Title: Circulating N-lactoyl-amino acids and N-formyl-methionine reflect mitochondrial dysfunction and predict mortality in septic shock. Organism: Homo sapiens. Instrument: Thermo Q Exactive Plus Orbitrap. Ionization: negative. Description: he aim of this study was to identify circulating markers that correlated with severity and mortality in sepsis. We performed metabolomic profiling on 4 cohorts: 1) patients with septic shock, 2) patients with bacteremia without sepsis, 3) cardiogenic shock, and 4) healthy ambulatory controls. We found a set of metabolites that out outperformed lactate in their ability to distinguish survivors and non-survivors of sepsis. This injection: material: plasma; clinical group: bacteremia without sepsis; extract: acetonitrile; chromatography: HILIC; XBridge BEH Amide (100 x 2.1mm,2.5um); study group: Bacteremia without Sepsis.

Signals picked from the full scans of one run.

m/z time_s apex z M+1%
157.062 119 3.8e4 - -
517.287 119 3.4e4 - -
144.067 119 3.1e4 - -
634.373 119 3.1e4 - -
191.029 119 3.0e4 - -
178.015 119 2.9e4 - -
130.066 120 2.0e5 - -
102.020 120 1.0e5 - -
353.161 120 9.3e4 - -
268.029 120 8.9e4 - -
194.028 120 7.5e4 - -
155.032 120 6.8e4 - -
262.057 120 3.3e4 - -
197.022 120 3.1e4 - -
78.919 122 7.3e5 - -
173.045 122 1.1e5 - -
163.051 122 6.7e4 - -
320.074 122 3.5e4 - -
222.133 122 3.2e4 - -
293.055 123 1.1e5 - -
410.987 123 3.1e4 - -
147.045 124 7.1e4 - -
114.999 124 4.4e4 - -
221.130 125 2.3e5 - -
125.036 125 1.7e5 - -
885.550 125 1.7e5 1 51
249.161 125 1.5e5 1 17
93.035 125 6.8e4 - -
135.895 125 4.5e4 - -
119.050 125 3.9e4 - -
343.995 125 3.6e4 - -
132.997 125 3.5e4 - -
871.690 125 3.4e4 - -
142.917 126 7.1e5 - -
337.004 126 3.1e5 1 15
391.286 126 3.0e5 - -
451.307 126 1.8e5 1 32
182.825 126 8.4e4 - -
316.960 126 6.9e4 - -
233.067 126 6.6e4 - -
222.765 126 6.5e4 - -
318.958 126 6.5e4 - -
857.519 126 5.9e4 - -
598.252 126 5.3e4 1 31
184.823 126 4.3e4 - -
165.894 126 4.0e4 - -
433.087 126 3.8e4 - -
124.052 126 3.7e4 - -
163.897 126 3.7e4 - -
140.919 128 7.0e5 - -
178.844 128 4.1e5 - -
180.842 128 4.0e5 - -
317.099 128 1.0e5 - -
189.004 128 7.1e4 - -
180.827 128 6.0e4 - -
181.842 128 4.9e4 - -
169.850 128 4.3e4 - -
118.911 128 3.5e4 - -
115.004 129 4.8e5 - -
574.252 129 1.1e5 1 25
257.078 129 8.2e4 - -
147.066 129 5.3e4 - -
267.099 129 4.9e4 - -
224.763 129 4.5e4 - -
179.844 129 4.4e4 - -
151.040 130 2.4e5 1 9
127.040 130 2.2e5 - -
861.550 130 9.4e4 1 61
114.986 130 8.0e4 - -
435.085 130 3.8e4 - -
167.852 130 3.8e4 - -
113.061 130 3.2e4 - -
859.533 130 3.0e4 - -
230.977 131 4.6e5 1 9
388.982 131 1.8e5 1 25
390.997 131 6.4e4 - -
600.247 131 5.7e4 - -
151.045 131 5.7e4 - -
392.995 131 5.6e4 - -
151.056 131 5.2e4 - -
835.533 131 4.7e4 - -
604.328 131 4.1e4 - -
112.011 131 4.1e4 - -
161.009 131 2.9e4 - -
194.057 132 2.1e5 - -
426.055 132 1.2e5 - -
833.519 132 1.0e5 1 42
78.922 132 4.0e4 - -
587.347 132 3.9e4 - -
112.019 132 3.8e4 - -
104.026 132 3.8e4 - -
628.362 132 3.6e4 - -
197.057 134 2.7e5 1 9
187.028 134 1.6e5 - -
152.048 134 6.8e4 - -
253.083 134 5.1e4 - -
225.113 134 3.0e4 - -
111.020 135 3.9e5 - -
585.331 135 1.1e5 1 36
449.255 135 1.0e5 - -
